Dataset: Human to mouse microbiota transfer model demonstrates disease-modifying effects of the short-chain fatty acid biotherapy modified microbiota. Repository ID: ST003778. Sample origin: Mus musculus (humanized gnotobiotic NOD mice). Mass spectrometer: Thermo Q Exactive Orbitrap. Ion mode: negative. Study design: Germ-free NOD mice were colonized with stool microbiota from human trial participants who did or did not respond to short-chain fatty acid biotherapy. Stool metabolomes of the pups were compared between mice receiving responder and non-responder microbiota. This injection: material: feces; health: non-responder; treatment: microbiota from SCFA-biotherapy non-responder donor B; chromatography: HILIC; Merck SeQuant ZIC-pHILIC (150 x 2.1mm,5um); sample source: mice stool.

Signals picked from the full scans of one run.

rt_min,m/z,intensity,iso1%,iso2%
3.09,865.5013,3.8e6,53,28
3.11,493.3348,6.3e6,36,-
3.11,479.3191,4.6e6,28,-
3.11,666.0590,3.0e6,-,-
3.12,461.2480,5.2e6,53,-
3.15,465.3036,3.5e7,32,7
3.15,507.3134,4.8e6,36,-
3.15,593.4774,3.7e6,-,-
3.17,477.3036,4.9e6,-,-
3.17,567.4617,3.2e6,-,-
3.17,491.3189,3.1e6,36,-
3.17,509.3284,2.8e6,-,-
3.22,279.1911,2.7e6,-,-
3.23,481.2984,8.7e6,-,-
3.23,495.3098,3.6e6,-,-
3.28,309.2797,2.7e7,-,-
3.28,331.2641,6.7e6,26,-
3.28,494.2967,3.2e6,-,-
3.29,295.2639,4.9e6,-,-
3.31,445.3315,5.1e6,-,-
3.31,281.3084,5.0e6,-,-
3.31,311.2954,4.0e6,-,-
3.32,493.2929,8.0e6,-,-
3.32,310.2831,6.6e6,-,-
3.32,279.1724,5.6e6,-,-
3.32,311.1684,2.9e6,-,-
3.34,327.2326,2.3e8,25,-
3.34,283.2648,1.2e8,-,-
3.34,509.2876,5.5e6,-,-
3.34,268.2363,5.1e6,-,-
3.34,281.2900,4.6e6,-,-
3.34,401.2692,2.9e6,-,-
3.35,329.2493,3.4e7,28,-
3.35,307.2643,1.0e7,-,-
3.37,279.1822,1.3e7,-,-
3.37,482.3012,3.5e6,-,-
3.38,305.2486,3.0e7,28,-
3.38,279.2742,7.3e6,-,-
3.38,281.2737,6.7e6,-,-
3.38,265.1476,5.9e6,-,-
3.38,467.2761,5.2e6,-,-
3.38,337.3108,3.3e6,-,-
3.38,280.2045,3.1e6,-,-
3.40,303.2327,9.1e7,25,-
3.41,561.4876,2.1e7,43,-
3.41,563.5019,9.4e6,40,-
3.41,343.2276,9.3e6,-,-
3.43,284.2675,2.7e7,-,-
3.43,211.1338,7.2e6,-,-
3.43,637.5366,4.2e6,-,-
3.43,327.2531,3.8e6,-,-
3.44,279.2325,2.7e9,20,-
3.44,281.2483,1.2e9,20,-
3.44,269.2487,1.3e7,-,-
3.44,535.4725,9.8e6,-,-
3.44,483.2723,5.2e6,-,-
3.46,255.2326,6.3e8,18,-
3.46,277.2170,2.8e8,-,-
3.46,253.2170,1.1e8,-,-
3.46,301.2170,5.4e7,21,-
3.46,559.4721,2.8e7,37,-
3.46,265.2168,6.2e6,-,-
3.46,557.4556,5.8e6,-,-
3.46,251.2018,4.0e6,-,-
3.46,375.2528,3.3e6,-,-
3.46,373.2381,3.2e6,-,-
3.47,267.2327,2.4e7,-,-
3.47,635.5235,1.2e7,43,-
3.47,537.4866,5.5e6,-,-
3.49,241.2170,1.5e8,17,-
3.49,378.1739,1.9e7,29,-
3.49,609.5084,5.2e6,-,-
3.50,295.2276,5.7e7,27,-
3.50,278.2204,5.5e7,-,-
3.50,227.2014,5.0e7,19,-
3.50,293.2118,2.3e7,24,-
3.50,322.1166,1.4e7,-,-
3.50,633.5089,1.3e7,41,-
3.50,257.2389,1.2e7,-,-
3.50,187.0974,5.5e6,-,-
3.50,309.2224,5.1e6,-,-
3.50,269.2119,4.9e6,-,-
3.50,536.4751,4.3e6,-,-
3.52,299.2590,5.7e7,25,-
3.52,396.1848,1.2e7,-,-
3.53,254.2205,2.0e7,-,-
3.53,392.1532,1.8e7,-,-
3.53,315.1273,1.6e7,31,-
3.53,369.2638,4.0e6,-,-
3.53,272.2313,3.3e6,-,-
3.55,378.1373,8.0e6,-,-
3.56,297.2432,8.9e7,-,-
3.56,279.2581,1.3e7,-,-
3.56,279.1912,1.1e7,-,-
3.56,293.1760,7.4e6,-,-
3.56,309.2068,6.7e6,-,-
3.56,162.0230,6.6e6,-,-
3.56,281.3001,6.1e6,-,-
3.56,239.2016,5.7e6,-,-
3.56,275.2015,4.7e6,-,-
3.58,213.1857,6.9e6,-,-
3.58,397.1869,3.8e6,-,-
3.58,507.3126,2.9e6,-,-
3.59,484.3159,3.1e6,-,-
3.59,455.3199,2.7e6,-,-
3.61,298.2464,1.9e7,-,-
3.61,353.2692,8.5e6,34,-
3.61,524.2990,3.7e6,-,-
3.61,247.1347,3.4e6,-,-
3.62,199.1701,2.7e7,14,-
3.62,382.1688,4.6e6,-,-
3.62,325.2375,3.2e6,-,-
3.62,477.3043,2.7e6,-,-
3.64,322.6179,5.4e6,-,-
3.65,271.2278,1.9e7,-,-
3.65,226.1119,7.3e6,-,-
3.65,279.2740,6.7e6,-,-
3.65,281.2159,6.6e6,-,-
3.65,569.3114,3.8e6,-,-
3.65,261.1783,3.1e6,-,-
3.65,489.2782,2.9e6,-,-
3.65,445.3318,2.8e6,-,-
3.67,311.2223,1.3e7,-,-
3.68,313.2382,6.7e7,20,-
3.68,394.1689,1.8e7,31,-
3.68,281.6317,1.7e7,-,-
3.68,483.3114,9.8e6,-,-
3.68,380.1526,8.2e6,-,-
3.68,551.3035,3.3e6,-,-
3.68,631.4902,2.7e6,-,-
3.70,563.2670,3.8e6,-,-
3.71,488.2754,7.8e6,-,-
3.71,311.1860,3.0e6,-,-
3.73,281.1302,4.3e7,-,-
3.73,247.1622,3.7e6,-,-
3.73,355.2850,3.5e6,-,-
3.73,408.1478,3.5e6,-,-
3.73,387.2534,3.1e6,-,-
3.74,323.1243,2.0e7,43,-
3.74,281.2806,6.5e6,-,-
3.74,496.2680,4.5e6,-,-
3.76,279.1823,1.1e7,-,-
3.76,281.1978,5.5e6,-,-
3.76,171.1390,4.7e6,-,-
3.76,294.1475,3.6e6,-,-
3.79,320.2279,5.5e6,-,-
3.80,531.2993,1.7e7,35,13
3.80,255.1329,4.3e6,-,-
3.80,269.2116,2.9e6,-,-
3.82,315.2545,8.5e6,-,-
3.82,316.1344,6.1e6,-,-
3.82,394.1317,5.7e6,-,-
3.82,324.2173,4.3e6,-,-
3.83,359.1892,4.0e6,-,-
3.83,599.3186,3.5e6,-,-
3.83,327.2474,3.4e6,-,-
3.83,484.3144,3.0e6,-,-
3.83,447.3462,3.0e6,-,-
3.85,279.2877,5.2e6,-,-
3.85,305.1758,4.9e6,-,-
3.85,179.0911,3.7e6,-,-
3.86,157.1231,1.5e7,-,-
3.86,580.3251,4.9e6,-,-
3.88,485.3265,3.2e7,37,-
3.88,412.1793,6.9e6,-,-
3.88,281.2157,5.7e6,-,-
3.88,281.2737,3.9e6,-,-
3.89,493.3333,2.9e6,-,-
3.92,566.2864,9.9e6,-,-
3.92,571.2872,5.3e6,-,-
3.94,482.2515,7.9e6,-,-
3.94,581.2779,5.4e6,-,-
3.94,312.2271,3.6e6,-,-
3.94,433.3318,2.8e6,-,-
3.94,413.1829,2.8e6,-,-
3.95,498.2889,4.3e6,-,-
3.95,476.2769,3.8e6,-,-
3.95,467.2757,2.7e6,-,-
3.97,282.1381,2.4e8,33,-
3.98,389.2698,1.2e7,-,-
3.98,279.2584,7.1e6,-,-
4.00,565.2829,2.7e7,-,-
4.00,349.0020,6.4e6,-,-
4.00,628.3231,3.4e6,-,-
4.00,584.3553,2.9e6,-,-
4.01,297.1128,3.8e6,-,-
4.03,287.2225,5.8e6,-,-
4.03,459.2763,3.7e6,-,-
4.03,143.1075,3.3e6,-,-
4.03,155.6092,3.1e6,-,-
4.04,329.2312,1.3e7,-,-
4.06,390.2727,4.1e6,-,-
4.07,155.1076,9.5e6,-,-
4.07,582.3386,3.4e6,-,-
4.07,410.1635,3.3e6,-,-
4.09,375.1837,5.3e6,-,-
4.09,267.1332,4.3e6,-,-
4.12,281.2806,5.0e6,-,-
4.12,275.1304,3.5e6,-,-
4.12,480.3085,3.5e6,-,-
